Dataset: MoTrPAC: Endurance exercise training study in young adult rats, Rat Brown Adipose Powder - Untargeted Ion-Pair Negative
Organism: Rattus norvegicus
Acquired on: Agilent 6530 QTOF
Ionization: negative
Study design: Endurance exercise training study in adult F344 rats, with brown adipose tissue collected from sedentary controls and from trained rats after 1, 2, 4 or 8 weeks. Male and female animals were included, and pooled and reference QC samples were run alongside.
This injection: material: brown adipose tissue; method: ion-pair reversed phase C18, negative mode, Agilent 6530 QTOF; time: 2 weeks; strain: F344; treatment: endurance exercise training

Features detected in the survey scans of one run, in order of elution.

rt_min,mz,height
2.37,246.028,4.6e3
2.37,374.119,3.6e3
2.37,378.126,3.5e3
2.37,453.196,3.5e3
2.37,317.102,3.3e3
2.37,743.193,3.0e3
2.37,677.341,2.9e3
2.37,741.288,2.8e3
2.37,571.149,2.7e3
2.37,441.258,2.7e3
2.37,918.356,2.6e3
2.37,700.227,2.5e3
2.37,528.198,2.4e3
2.37,696.274,2.3e3
2.37,582.178,2.1e3
2.37,467.142,2.0e3
2.39,736.376,1.1e4
2.39,459.126,1.1e4
2.39,607.292,1.1e4
2.39,742.396,9.9e3
2.39,595.339,9.5e3
2.39,683.277,8.5e3
2.39,215.065,8.5e3
2.39,136.108,7.0e3
2.39,277.084,6.6e3
2.39,606.184,5.0e3
2.39,689.296,4.8e3
2.39,765.279,4.8e3
2.39,836.353,4.7e3
2.39,889.454,4.6e3
2.39,818.380,4.6e3
2.39,748.415,4.4e3
2.39,452.210,4.2e3
2.39,383.142,4.1e3
2.39,895.471,4.0e3
2.39,594.134,3.9e3
2.39,288.180,3.9e3
2.39,605.285,3.7e3
2.39,759.259,3.7e3
2.39,435.039,3.7e3
2.39,659.286,3.7e3
2.39,368.077,3.6e3
2.39,748.324,3.5e3
2.39,830.333,3.5e3
2.39,613.312,3.3e3
2.39,606.278,3.3e3
2.39,714.247,3.0e3
2.39,588.318,3.0e3
2.39,601.355,2.9e3
2.39,989.428,2.8e3
2.39,299.138,2.7e3
2.39,729.239,2.7e3
2.39,312.069,2.4e3
2.39,1060.502,2.4e3
2.39,437.036,2.4e3
2.39,901.403,2.4e3
2.39,838.351,2.4e3
2.39,706.164,2.2e3
2.39,745.205,2.1e3
2.39,687.290,2.1e3
2.39,912.336,2.1e3
2.39,883.435,2.1e3
2.39,1047.341,2.1e3
2.41,380.177,9.5e3
2.41,754.349,8.9e3
2.41,671.322,8.0e3
2.41,612.202,7.9e3
2.41,588.115,7.5e3
2.41,423.083,6.7e3
2.41,760.369,6.2e3
2.41,310.151,6.0e3
2.41,561.171,5.6e3
2.41,371.188,5.4e3
2.41,576.160,5.3e3
2.41,907.425,4.6e3
2.41,549.215,4.4e3
2.41,741.190,3.7e3
2.41,842.372,3.5e3
2.41,913.445,3.4e3
2.41,824.399,3.2e3
2.41,448.281,3.0e3
2.41,730.358,3.0e3
2.41,375.010,2.9e3
2.41,432.032,2.9e3
2.41,747.212,2.8e3
2.41,752.342,2.6e3
2.41,812.361,2.6e3
2.41,445.194,2.6e3
2.41,894.268,2.6e3
2.41,435.240,2.6e3
2.41,429.102,2.5e3
2.41,771.300,2.4e3
2.41,767.279,2.4e3
2.41,758.362,2.4e3
2.41,830.418,2.3e3
2.41,188.046,2.3e3
2.41,558.163,2.3e3
2.41,768.286,2.3e3
2.41,402.160,2.2e3
2.41,690.185,2.2e3
